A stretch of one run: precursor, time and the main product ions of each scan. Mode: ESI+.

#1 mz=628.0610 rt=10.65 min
115.070 [0.90]
117.085 [1.09]
380.227 [0.99]
389.231 [1.18]
447.271 [1.00]
604.041 [0.96]
609.390 [1.04]
612.376 [1.11]
621.388 [0.99]
628.060 [100.00]

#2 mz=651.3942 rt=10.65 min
628.062 [14.31]
628.395 [13.38]
628.732 [89.16]
629.067 [100.00]
629.401 [58.98]
629.734 [26.39]
648.903 [18.21]
649.153 [25.98]
649.403 [22.63]
649.652 [14.33]

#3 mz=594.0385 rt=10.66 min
158.957 [1.11]
226.941 [2.26]
545.349 [0.95]
590.376 [1.59]
590.703 [3.99]
590.859 [1.00]
591.042 [2.81]
591.376 [1.47]
592.349 [1.05]
594.040 [100.00]

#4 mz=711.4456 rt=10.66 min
686.760 [11.55]
687.094 [12.77]
687.428 [8.30]
692.437 [7.04]
707.784 [13.12]
708.160 [11.76]
708.410 [12.44]
708.660 [8.85]
708.914 [8.03]
711.446 [100.00]

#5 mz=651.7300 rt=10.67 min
628.063 [15.48]
628.398 [12.72]
628.735 [99.61]
629.069 [100.00]
629.404 [65.43]
629.737 [27.42]
630.071 [10.68]
648.905 [17.33]
649.155 [20.54]
649.404 [20.04]

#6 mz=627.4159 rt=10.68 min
117.085 [88.03]
175.124 [63.39]
313.185 [68.26]
389.235 [70.41]
438.268 [77.09]
447.269 [86.35]
621.387 [76.83]
623.885 [85.06]
624.066 [90.27]
624.398 [100.00]

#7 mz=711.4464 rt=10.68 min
686.762 [6.89]
687.099 [6.20]
692.103 [7.72]
692.440 [7.98]
707.784 [10.46]
708.154 [7.65]
708.413 [11.13]
708.671 [7.97]
709.418 [5.47]
711.447 [100.00]

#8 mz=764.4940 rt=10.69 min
745.151 [4.33]
745.481 [5.06]
747.718 [6.72]
747.967 [5.76]
748.216 [3.87]
760.487 [4.71]
760.818 [25.95]
761.151 [16.77]
761.486 [7.82]
764.496 [100.00]

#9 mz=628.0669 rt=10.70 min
117.086 [1.37]
175.126 [1.66]
389.237 [2.32]
409.253 [1.60]
447.275 [3.33]
467.290 [1.81]
505.312 [1.48]
563.361 [1.64]
621.397 [2.05]
628.066 [100.00]

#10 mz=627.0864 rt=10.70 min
117.087 [85.91]
389.235 [89.81]
438.270 [59.00]
447.273 [89.69]
621.396 [86.70]
623.642 [63.15]
623.890 [63.94]
624.065 [100.00]
624.151 [72.97]
624.393 [79.26]

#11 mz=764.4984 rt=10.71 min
745.475 [3.86]
745.814 [4.04]
747.466 [4.32]
747.720 [5.59]
747.971 [4.45]
748.220 [3.01]
760.822 [17.11]
761.156 [11.52]
761.492 [5.55]
764.499 [100.00]

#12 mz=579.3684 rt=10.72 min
129.982 [1.28]
158.960 [1.41]
226.943 [1.36]
330.874 [1.17]
575.704 [4.07]
576.039 [20.56]
576.373 [8.59]
576.703 [2.88]
577.040 [1.22]
579.369 [100.00]

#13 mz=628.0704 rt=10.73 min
117.087 [2.95]
175.126 [2.04]
389.238 [3.47]
409.253 [2.00]
447.276 [3.64]
467.296 [2.75]
505.319 [2.53]
621.396 [3.15]
626.402 [3.36]
628.068 [100.00]

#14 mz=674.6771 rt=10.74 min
628.743 [24.94]
629.075 [24.82]
629.409 [14.84]
629.744 [5.81]
671.423 [7.75]
672.095 [83.54]
672.428 [100.00]
672.764 [63.48]
673.097 [29.71]
674.676 [89.55]

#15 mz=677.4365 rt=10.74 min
628.740 [19.67]
629.074 [28.42]
629.411 [14.79]
674.427 [67.76]
674.678 [86.99]
674.928 [84.18]
675.176 [56.21]
675.427 [26.61]
675.677 [12.87]
677.439 [100.00]

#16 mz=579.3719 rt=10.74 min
158.958 [1.22]
226.943 [2.10]
575.709 [4.39]
576.040 [18.81]
576.375 [9.76]
576.707 [2.70]
576.863 [1.37]
577.039 [1.90]
577.371 [0.84]
579.373 [100.00]

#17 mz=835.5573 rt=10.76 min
157.118 [1.12]
226.943 [1.25]
362.915 [0.57]
794.521 [0.56]
809.192 [1.19]
809.523 [1.42]
809.857 [0.55]
833.529 [0.73]
833.880 [0.62]
835.556 [100.00]

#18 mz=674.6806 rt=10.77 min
628.745 [21.85]
629.080 [27.54]
629.411 [17.21]
648.429 [10.89]
648.761 [9.55]
672.097 [80.57]
672.431 [100.00]
672.767 [58.06]
673.100 [25.95]
674.680 [86.04]

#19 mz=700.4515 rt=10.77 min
226.944 [17.55]
677.443 [19.65]
677.777 [16.93]
678.109 [11.97]
678.444 [5.49]
686.190 [5.23]
696.944 [5.92]
697.183 [8.75]
697.437 [11.74]
700.454 [100.00]

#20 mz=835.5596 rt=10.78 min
157.119 [0.79]
226.946 [0.63]
809.196 [0.60]
833.877 [0.59]
835.560 [100.00]

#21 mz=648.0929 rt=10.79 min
628.074 [5.19]
628.409 [3.82]
628.748 [57.08]
629.081 [52.93]
629.416 [26.90]
629.752 [9.48]
630.084 [2.04]
644.756 [1.53]
645.666 [1.55]
648.093 [100.00]

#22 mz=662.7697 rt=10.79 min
628.749 [2.46]
642.750 [7.05]
643.086 [6.58]
643.422 [5.63]
643.753 [2.30]
659.917 [4.99]
660.169 [5.63]
660.418 [3.35]
660.675 [2.84]
662.770 [100.00]

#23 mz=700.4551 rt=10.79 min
158.960 [5.01]
226.946 [17.61]
677.446 [12.59]
677.780 [12.37]
678.116 [8.50]
678.445 [5.22]
696.943 [6.43]
697.137 [4.98]
697.448 [7.66]
700.457 [100.00]

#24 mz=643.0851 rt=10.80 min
115.072 [4.56]
623.400 [3.08]
627.150 [2.68]
639.421 [2.84]
639.760 [2.90]
640.408 [2.63]
640.916 [3.86]
641.169 [3.07]
641.413 [5.89]
643.085 [100.00]

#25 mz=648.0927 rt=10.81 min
623.402 [0.85]
628.076 [2.15]
628.407 [2.07]
628.747 [22.06]
629.082 [19.89]
629.416 [12.57]
629.752 [3.94]
630.078 [0.82]
645.917 [0.84]
648.093 [100.00]

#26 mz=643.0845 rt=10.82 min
115.073 [7.88]
117.089 [4.52]
175.128 [4.15]
409.257 [3.86]
623.403 [3.55]
627.152 [7.80]
640.919 [6.21]
641.164 [5.06]
641.419 [10.19]
643.086 [100.00]

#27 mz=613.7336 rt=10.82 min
101.055 [1.68]
117.087 [2.04]
157.121 [1.19]
158.960 [1.15]
564.702 [1.21]
565.036 [1.27]
610.075 [1.48]
610.398 [1.99]
610.738 [1.68]
613.736 [100.00]

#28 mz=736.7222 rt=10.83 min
700.200 [11.66]
700.449 [10.58]
711.469 [11.29]
711.800 [11.42]
712.134 [9.74]
733.442 [9.55]
733.696 [13.09]
733.943 [11.93]
734.446 [10.82]
736.726 [100.00]

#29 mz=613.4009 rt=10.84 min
157.119 [1.98]
226.948 [0.78]
564.706 [0.91]
599.711 [0.96]
609.737 [1.50]
610.067 [5.17]
610.408 [2.22]
610.748 [1.34]
611.386 [1.51]
613.401 [100.00]

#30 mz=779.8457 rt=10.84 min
755.496 [7.06]
755.827 [6.41]
762.239 [7.04]
776.006 [15.33]
776.257 [33.52]
776.507 [45.63]
776.758 [31.49]
777.005 [13.98]
777.503 [6.60]
779.846 [100.00]

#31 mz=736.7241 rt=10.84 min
700.203 [11.52]
711.467 [14.20]
711.805 [14.92]
733.446 [10.76]
733.694 [16.94]
733.942 [19.81]
734.193 [12.63]
734.446 [11.10]
734.698 [9.63]
736.725 [100.00]

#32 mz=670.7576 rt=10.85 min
628.748 [3.89]
629.086 [5.59]
647.423 [29.32]
647.757 [29.25]
648.093 [100.00]
648.427 [92.53]
648.763 [57.96]
649.095 [25.10]
649.430 [8.31]
652.669 [3.70]

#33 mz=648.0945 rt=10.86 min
628.075 [0.52]
628.411 [0.57]
628.747 [2.42]
629.084 [2.20]
629.416 [1.18]
648.095 [100.00]

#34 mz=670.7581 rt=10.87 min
628.750 [3.75]
647.424 [26.34]
647.758 [24.27]
648.096 [96.09]
648.431 [100.00]
648.765 [69.34]
649.099 [27.03]
649.432 [9.18]
667.428 [4.89]
667.677 [3.23]

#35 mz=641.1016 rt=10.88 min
115.071 [21.42]
409.257 [18.14]
467.298 [21.35]
637.914 [68.36]
638.083 [33.74]
638.162 [100.00]
638.410 [93.90]
638.665 [36.99]
638.752 [30.44]
638.910 [17.68]

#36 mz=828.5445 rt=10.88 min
157.120 [2.32]
779.513 [2.35]
779.849 [3.57]
809.772 [2.47]
810.027 [2.86]
812.528 [3.25]
812.786 [3.86]
813.034 [4.82]
813.280 [2.85]
828.545 [100.00]

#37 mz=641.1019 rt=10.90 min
117.088 [33.98]
389.243 [32.32]
409.259 [31.52]
438.280 [31.18]
447.283 [35.30]
637.911 [67.24]
638.080 [34.40]
638.161 [100.00]
638.414 [94.97]
638.667 [41.80]

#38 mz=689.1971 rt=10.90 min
648.096 [14.70]
648.429 [10.54]
648.765 [8.28]
663.106 [16.85]
663.439 [14.10]
685.692 [8.69]
686.776 [11.86]
687.115 [15.45]
687.449 [11.13]
689.197 [100.00]

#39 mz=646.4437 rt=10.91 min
117.088 [54.59]
175.130 [44.14]
389.242 [43.82]
447.281 [51.17]
623.737 [59.47]
628.748 [69.24]
643.091 [56.49]
643.415 [100.00]
643.756 [61.67]
644.913 [53.66]

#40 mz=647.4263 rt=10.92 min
117.089 [1.66]
186.119 [1.15]
389.242 [1.25]
447.281 [1.41]
496.319 [1.28]
628.751 [2.02]
629.084 [1.54]
645.159 [1.14]
645.410 [1.76]
647.424 [100.00]

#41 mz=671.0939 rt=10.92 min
647.423 [13.22]
647.760 [10.24]
648.096 [85.60]
648.432 [100.00]
648.766 [62.16]
649.101 [26.68]
649.436 [8.94]
649.768 [3.22]
652.676 [2.69]
667.434 [2.24]

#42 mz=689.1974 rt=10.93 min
648.096 [15.43]
648.431 [12.92]
648.767 [6.35]
663.106 [12.65]
663.440 [11.45]
663.779 [5.38]
686.780 [7.36]
687.116 [9.17]
687.450 [10.08]
689.198 [100.00]

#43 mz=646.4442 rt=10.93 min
117.088 [46.95]
175.129 [77.39]
389.242 [64.50]
438.278 [49.58]
447.287 [57.96]
505.326 [54.39]
525.342 [46.12]
621.408 [47.36]
643.422 [100.00]
643.758 [54.39]

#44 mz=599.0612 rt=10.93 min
158.960 [3.71]
226.947 [2.99]
579.378 [1.49]
585.382 [1.40]
595.066 [1.05]
595.397 [2.84]
595.733 [9.70]
596.065 [2.36]
596.397 [1.36]
599.062 [100.00]

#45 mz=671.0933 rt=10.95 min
647.427 [8.08]
647.760 [8.70]
648.097 [91.16]
648.432 [100.00]
648.766 [62.99]
649.100 [29.30]
649.434 [10.34]
649.770 [2.61]
652.679 [2.41]
667.438 [2.13]

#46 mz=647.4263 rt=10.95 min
117.089 [1.74]
389.245 [2.42]
447.283 [2.35]
467.301 [2.22]
505.324 [1.71]
563.366 [1.95]
621.408 [1.98]
628.752 [1.75]
645.414 [2.34]
647.424 [100.00]

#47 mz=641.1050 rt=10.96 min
117.089 [69.34]
380.240 [78.22]
409.259 [89.55]
438.279 [83.06]
447.285 [65.43]
467.300 [88.04]
496.323 [61.77]
637.914 [62.30]
638.167 [100.00]
638.414 [81.40]

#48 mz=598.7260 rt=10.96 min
90.977 [2.00]
158.961 [2.96]
226.946 [5.92]
585.062 [1.05]
595.060 [8.04]
595.397 [27.09]
595.730 [13.19]
596.060 [2.97]
596.394 [1.79]
598.728 [100.00]

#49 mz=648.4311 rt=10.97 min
647.425 [6.12]
647.759 [6.23]
648.096 [93.36]
648.431 [100.00]
648.765 [64.50]

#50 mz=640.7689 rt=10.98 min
117.089 [80.81]
380.238 [52.15]
389.244 [52.29]
409.260 [100.00]
438.280 [93.70]
447.282 [63.43]
467.302 [57.91]
496.322 [57.96]
496.821 [51.56]
638.419 [50.49]

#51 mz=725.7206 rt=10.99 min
648.432 [5.54]
688.948 [5.37]
689.198 [8.07]
689.453 [7.92]
700.135 [10.05]
700.472 [12.84]
700.800 [9.71]
723.443 [8.14]
723.695 [6.87]
725.721 [100.00]

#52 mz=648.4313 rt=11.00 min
647.426 [4.32]
647.759 [4.55]
648.097 [91.89]
648.280 [0.53]
648.432 [100.00]
648.766 [64.65]

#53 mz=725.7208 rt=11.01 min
688.947 [7.91]
689.198 [8.62]
689.447 [6.77]
700.136 [11.58]
700.467 [11.32]
700.804 [9.75]
722.709 [5.55]
723.444 [6.92]
723.697 [6.01]
725.721 [100.00]

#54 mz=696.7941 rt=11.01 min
648.097 [33.70]
648.430 [51.31]
648.767 [34.23]
649.102 [13.88]
649.437 [5.30]
677.945 [8.55]
678.191 [11.93]
678.439 [8.55]
678.694 [8.42]
696.794 [100.00]

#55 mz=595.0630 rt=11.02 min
129.985 [1.96]
157.122 [1.15]
158.961 [4.13]
226.947 [3.04]
578.884 [2.58]
579.137 [1.67]
592.896 [1.46]
593.148 [1.46]
593.376 [1.64]
595.063 [100.00]

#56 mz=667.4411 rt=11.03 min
647.425 [5.19]
647.762 [5.28]
648.098 [100.00]
648.433 [91.85]
648.768 [55.62]
649.100 [20.25]
649.438 [6.16]
663.930 [6.87]
664.182 [3.81]
667.442 [52.15]

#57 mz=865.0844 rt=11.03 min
813.543 [1.00]
847.559 [1.83]
847.900 [1.82]
848.230 [1.25]
862.237 [24.61]
862.570 [35.94]
862.904 [25.65]
863.240 [15.39]
863.575 [6.31]
865.087 [100.00]

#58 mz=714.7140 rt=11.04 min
696.800 [8.98]
711.141 [9.08]
711.469 [68.21]
711.709 [7.72]
711.807 [81.79]
711.952 [7.88]
712.141 [52.64]
712.473 [30.93]
712.808 [8.33]
714.715 [100.00]

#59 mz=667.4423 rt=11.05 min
647.427 [5.31]
647.764 [3.92]
648.098 [80.47]
648.433 [80.27]
648.768 [43.53]
649.103 [16.86]
649.440 [4.10]
663.932 [5.24]
664.185 [3.82]
667.445 [100.00]

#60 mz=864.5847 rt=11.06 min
157.118 [0.54]
813.874 [0.68]
847.561 [1.19]
847.894 [1.13]
848.230 [0.63]
862.236 [17.24]
862.572 [23.30]
862.808 [0.74]
862.906 [18.57]
864.585 [100.00]

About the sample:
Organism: Mus musculus
Instrument: impact
Preparation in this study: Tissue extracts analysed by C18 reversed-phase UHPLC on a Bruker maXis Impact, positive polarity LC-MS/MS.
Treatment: Candida colonization
Method: C18 RP-UHPLC positive maXis Impact
Material: vagina
